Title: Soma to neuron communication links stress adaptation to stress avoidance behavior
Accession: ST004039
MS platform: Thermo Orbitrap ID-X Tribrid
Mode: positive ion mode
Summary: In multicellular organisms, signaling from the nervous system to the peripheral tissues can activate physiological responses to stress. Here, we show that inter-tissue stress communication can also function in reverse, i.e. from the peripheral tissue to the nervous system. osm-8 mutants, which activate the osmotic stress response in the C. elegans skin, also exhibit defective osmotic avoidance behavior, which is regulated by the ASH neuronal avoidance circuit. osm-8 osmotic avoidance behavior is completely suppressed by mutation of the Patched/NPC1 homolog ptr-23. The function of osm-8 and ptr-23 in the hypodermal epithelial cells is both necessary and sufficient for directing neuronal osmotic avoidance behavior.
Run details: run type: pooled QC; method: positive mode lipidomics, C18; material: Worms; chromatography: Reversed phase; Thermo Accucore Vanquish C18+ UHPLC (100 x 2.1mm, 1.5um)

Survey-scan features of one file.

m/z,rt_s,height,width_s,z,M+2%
530.343,86,3.5e5,11,-,-
359.179,86,2.1e5,14,-,-
518.275,86,1.9e5,9,-,-
490.243,86,1.6e5,11,-,-
414.321,86,1.6e5,46,-,-
388.241,88,9.7e5,12,1,-
297.242,88,3.8e5,104,-,-
466.292,88,2.0e5,9,-,-
395.315,88,1.9e5,32,-,-
446.311,88,1.6e5,53,-,-
788.364,88,1.5e5,11,-,-
503.324,89,1.4e6,9,1,34
1051.714,89,9.0e5,12,1,23
625.442,89,8.0e5,9,1,-
311.258,89,2.7e5,35,-,-
368.316,89,2.5e5,21,-,-
567.364,91,9.8e5,11,1,-
516.308,91,8.5e5,11,1,-
584.306,91,5.9e5,9,1,-
309.242,91,4.7e5,33,1,-
561.230,91,4.2e5,9,-,-
380.228,91,4.1e5,144,-,-
351.243,91,2.9e5,20,-,-
354.285,91,2.7e5,12,-,-
564.338,91,2.6e5,17,-,-
597.301,91,2.0e5,8,-,-
402.285,91,1.9e5,49,-,-
335.258,91,1.9e5,59,-,-
466.264,91,1.8e5,56,-,-
626.353,91,1.7e5,6,-,-
288.290,91,1.6e5,11,-,-
496.302,91,1.5e5,11,-,-
322.186,92,2.5e5,341,-,-
253.216,92,2.5e5,46,-,-
452.277,92,2.3e5,8,-,-
506.257,92,2.2e5,18,-,-
478.301,92,1.9e5,53,-,-
385.183,92,1.9e5,120,-,-
294.861,92,1.8e5,27,-,-
576.369,94,2.6e5,15,2,-
534.288,94,2.4e5,12,-,-
613.406,94,2.0e5,6,-,-
327.141,94,1.6e5,56,-,-
523.312,94,1.6e5,9,-,-
251.200,97,7.5e5,14,1,-
336.202,97,4.2e5,157,-,-
397.183,97,1.5e5,109,-,-
641.437,98,3.2e5,11,1,-
474.306,98,2.0e5,18,-,-
361.196,98,1.6e5,8,-,-
390.285,98,1.5e5,43,-,-
489.209,100,1.5e6,9,1,-
395.206,100,1.1e6,11,1,-
554.332,100,1.0e6,9,1,-
467.227,100,9.0e5,9,1,-
525.280,100,5.2e5,9,1,-
266.150,100,4.6e5,11,-,-
696.387,100,4.0e5,24,1,-
510.269,100,3.3e5,12,-,-
568.348,100,2.9e5,9,-,-
587.332,100,2.6e5,15,-,-
492.307,100,2.5e5,11,-,-
559.300,100,2.5e5,18,1,-
711.406,100,2.4e5,17,1,-
600.327,100,1.5e5,6,-,-
505.183,100,1.5e5,8,-,-
452.322,101,5.6e5,14,1,-
263.085,101,1.6e5,8,-,-
320.207,103,3.0e5,143,-,-
857.464,103,3.0e5,9,1,-
316.175,103,2.4e5,157,-,-
442.258,103,2.3e5,11,-,-
294.206,103,2.0e5,18,-,-
414.227,103,1.6e5,11,-,-
321.279,103,1.5e5,26,-,-
444.295,103,1.5e5,44,-,-
384.311,104,1.3e6,11,1,-
384.347,104,2.8e5,18,-,-
416.264,104,2.2e5,43,-,-
251.128,104,1.7e5,26,-,-
428.337,104,1.7e5,114,-,-
305.247,104,1.6e5,40,-,-
323.258,106,9.0e5,23,1,-
388.241,106,5.6e5,11,1,-
298.347,106,3.2e5,11,-,-
367.321,106,2.9e5,15,-,-
462.269,106,2.3e5,161,-,-
491.287,106,2.3e5,11,-,-
272.149,106,2.1e5,173,-,-
406.280,106,2.0e5,55,-,-
433.177,107,1.2e6,9,1,28
478.235,107,1.2e6,9,1,28
472.290,107,8.3e5,12,1,-
256.227,107,7.7e5,11,1,-
450.204,107,5.1e5,8,1,30
392.228,107,4.4e5,329,-,-
436.254,107,3.7e5,318,1,-
491.231,107,3.0e5,9,-,-
388.233,107,2.3e5,122,-,-
572.437,107,1.5e5,12,-,-
